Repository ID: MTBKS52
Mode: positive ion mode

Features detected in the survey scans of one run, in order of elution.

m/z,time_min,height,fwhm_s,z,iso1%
629.566,17.59,4.4e1,14,-,-
614.558,17.59,4.1e1,6,-,-
413.263,17.59,4.0e1,5,-,-
304.968,17.59,2.4e1,4,-,-
805.744,17.59,1.7e1,3,-,-
655.587,17.60,3.3e1,5,-,-
570.587,17.60,3.2e1,4,-,-
535.489,17.60,3.1e1,5,-,-
530.834,17.60,2.8e1,7,-,-
613.638,17.60,1.8e1,5,-,-
102.127,17.61,5.6e1,5,-,-
105.955,17.61,4.5e1,5,-,-
186.148,17.61,3.9e1,8,-,-
625.531,17.61,2.7e1,6,-,-
145.987,17.61,2.7e1,3,-,-
443.324,17.61,2.4e1,4,-,-
462.849,17.61,2.0e1,8,-,-
541.440,17.61,2.0e1,6,-,-
642.585,17.61,5.6e1,10,-,-
441.297,17.61,5.1e1,11,-,-
524.511,17.61,4.8e1,12,-,-
560.515,17.61,4.3e1,4,-,-
567.555,17.61,4.3e1,4,-,-
215.123,17.61,3.4e1,29,-,-
711.649,17.61,3.3e1,5,-,-
702.662,17.62,5.9e1,4,-,-
696.650,17.62,4.7e1,5,1,64
649.626,17.62,4.7e1,3,-,-
326.879,17.62,3.0e1,6,-,-
573.496,17.62,2.5e1,4,-,-
598.822,17.62,2.1e1,4,-,-
742.680,17.63,4.0e1,10,-,-
773.789,17.63,3.9e1,3,-,-
758.718,17.63,3.6e1,5,-,-
1038.718,17.63,2.1e1,5,-,-
666.799,17.64,4.7e1,4,-,-
685.616,17.64,3.3e1,5,-,-
712.653,17.64,3.3e1,5,-,-
715.656,17.64,3.0e1,6,-,-
848.868,17.64,1.9e1,5,-,-
903.750,17.64,1.9e1,5,-,-
1006.746,17.65,5.3e1,9,-,-
672.641,17.65,4.7e1,5,-,-
294.936,17.65,1.8e1,6,-,-
730.687,17.66,5.3e1,15,-,-
627.561,17.66,4.0e1,6,-,-
1043.786,17.66,2.5e1,5,-,-
1181.717,17.66,2.4e1,3,-,-
1346.667,17.66,2.3e1,5,-,-
870.773,17.67,5.6e1,5,-,-
1142.717,17.67,4.3e1,6,-,-
1081.791,17.67,3.8e1,9,-,-
612.628,17.67,3.1e1,3,-,-
1215.762,17.67,2.4e1,3,-,-
725.667,17.67,2.3e1,5,-,-
544.477,17.67,2.0e1,5,-,-
690.654,17.67,6.1e1,3,-,-
938.763,17.67,5.2e1,12,-,-
675.646,17.67,5.0e1,3,-,-
877.843,17.67,5.0e1,11,-,-
574.527,17.67,4.8e1,13,-,-
1113.766,17.67,3.0e1,4,-,-
1414.675,17.67,2.5e1,10,-,-
734.786,17.68,6.2e1,9,-,-
537.907,17.68,5.5e1,8,-,-
1178.770,17.68,5.3e1,11,-,-
945.834,17.68,5.1e1,5,-,-
628.563,17.68,4.7e1,6,-,-
700.645,17.68,4.5e1,4,-,-
548.503,17.68,4.4e1,6,-,-
1221.747,17.68,3.5e1,10,-,-
530.839,17.68,3.4e1,6,-,-
764.725,17.68,2.9e1,4,-,-
909.794,17.68,2.4e1,6,-,-
102.090,17.68,2.2e1,14,-,-
812.827,17.68,2.0e1,5,-,-
609.458,17.69,5.3e1,5,1,49
1217.789,17.69,3.7e1,11,-,-
612.538,17.69,2.6e1,8,-,-
496.490,17.69,2.4e1,6,-,-
1618.635,17.69,2.4e1,4,-,-
1249.732,17.69,2.3e1,9,-,-
682.651,17.70,5.8e1,5,-,-
625.633,17.70,3.7e1,3,-,-
839.823,17.70,3.3e1,12,-,-
1038.718,17.70,2.4e1,4,-,-
948.769,17.70,1.8e1,8,-,-
511.498,17.70,1.7e1,4,-,-
1246.750,17.71,5.1e1,8,-,-
724.690,17.71,4.3e1,5,-,-
1382.728,17.71,3.5e1,7,-,-
551.518,17.71,3.2e1,6,-,-
570.591,17.71,2.6e1,4,-,-
229.144,17.71,2.4e1,11,-,-
1008.770,17.71,2.1e1,4,-,-
197.973,17.71,2.0e1,8,-,-
686.634,17.72,6.1e1,7,-,-
712.659,17.72,4.6e1,4,-,-
560.510,17.72,4.5e1,6,-,-
1314.752,17.72,4.1e1,6,-,-
